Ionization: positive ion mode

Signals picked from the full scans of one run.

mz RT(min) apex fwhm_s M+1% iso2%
628.590 15.36 1.9e1 4 - -
603.588 15.36 1.2e1 4 - -
101.512 15.37 3.4e1 20 - -
100.965 15.37 1.3e1 5 - -
700.683 15.37 1.3e1 5 - -
720.727 15.37 8.6e0 4 - -
576.557 15.37 3.7e1 14 - -
648.653 15.37 2.9e1 4 - -
527.535 15.37 1.5e1 5 - -
136.027 15.37 1.1e1 10 - -
341.912 15.37 1.1e1 4 - -
566.582 15.38 4.8e1 4 - -
498.511 15.38 2.5e1 6 - -
593.593 15.38 2.0e1 5 - -
561.540 15.38 1.8e1 5 - -
449.283 15.38 1.3e1 5 - -
137.973 15.38 1.1e1 5 - -
142.999 15.39 2.6e1 6 - -
138.983 15.39 2.3e1 12 - -
497.491 15.39 1.5e1 10 - -
492.451 15.39 1.3e1 5 - -
554.560 15.40 3.9e1 9 - -
317.286 15.40 3.7e1 3 - -
634.632 15.40 3.5e1 8 - -
596.616 15.40 3.5e1 8 - -
369.310 15.40 2.5e1 5 - -
156.996 15.40 1.4e1 11 - -
335.324 15.41 3.3e1 4 - -
560.525 15.41 2.6e1 9 - -
623.635 15.41 2.0e1 3 - -
742.724 15.41 1.1e1 4 - -
102.511 15.41 9.1e0 4 - -
510.512 15.42 3.4e1 4 - -
553.567 15.42 2.5e1 7 - -
525.525 15.42 2.2e1 5 - -
589.564 15.42 2.1e1 6 - -
607.606 15.42 2.0e1 4 - -
645.623 15.42 1.7e1 3 - -
392.373 15.42 1.6e1 4 - -
246.890 15.42 1.2e1 4 - -
582.597 15.42 2.9e1 6 - -
558.511 15.42 1.8e1 6 - -
100.963 15.42 1.7e1 5 - -
609.627 15.43 2.0e1 6 - -
603.580 15.43 1.8e1 3 - -
530.478 15.43 9.8e0 4 - -
223.997 15.44 5.1e1 6 - -
592.586 15.44 4.4e1 7 - -
574.548 15.44 3.7e1 6 - -
484.497 15.44 2.0e1 9 - -
635.630 15.44 2.0e1 6 - -
137.966 15.44 8.5e0 3 - -
600.550 15.45 2.5e1 5 - -
700.712 15.45 1.5e1 4 - -
550.535 15.46 4.8e1 5 - -
594.602 15.46 3.7e1 8 - -
632.627 15.46 3.1e1 4 - -
523.518 15.46 2.5e1 5 - -
504.469 15.46 9.1e0 4 - -
338.351 15.47 4.1e1 8 - -
604.593 15.47 3.4e1 6 - -
624.653 15.47 2.6e1 5 - -
665.682 15.47 1.6e1 7 - -
566.575 15.47 5.2e1 5 - -
245.887 15.47 4.1e1 4 - -
588.559 15.47 3.4e1 17 - -
537.528 15.47 2.9e1 4 - -
142.995 15.47 2.5e1 6 - -
520.497 15.47 2.5e1 3 - -
676.684 15.47 2.3e1 14 - -
587.548 15.47 1.7e1 6 - -
577.552 15.47 1.6e1 3 - -
468.467 15.47 1.3e1 4 - -
470.490 15.47 1.0e1 4 - -
678.627 15.47 9.0e0 5 - -
154.979 15.47 8.1e0 3 - -
620.615 15.48 3.5e1 6 - -
634.640 15.48 3.5e1 5 - -
560.516 15.48 3.4e1 5 - -
630.609 15.48 3.3e1 7 - -
652.689 15.48 2.6e1 10 - -
317.294 15.48 2.1e1 2 - -
637.654 15.48 1.6e1 5 - -
527.554 15.48 1.4e1 3 - -
584.625 15.48 1.2e1 4 - -
555.580 15.49 3.0e1 3 - -
660.652 15.49 2.2e1 5 - -
147.948 15.49 9.0e0 8 - -
579.576 15.50 2.3e1 5 - -
337.285 15.50 2.0e1 8 - -
185.994 15.50 1.1e1 7 - -
391.306 15.50 1.0e1 6 - -
610.625 15.51 3.0e1 4 - -
632.619 15.51 2.7e1 5 - -
551.551 15.51 2.4e1 5 - -
541.564 15.51 1.8e1 5 - -
570.592 15.51 1.6e1 4 - -
256.922 15.51 1.5e1 5 - -
666.707 15.51 1.5e1 5 - -
117.966 15.51 1.3e1 11 - -
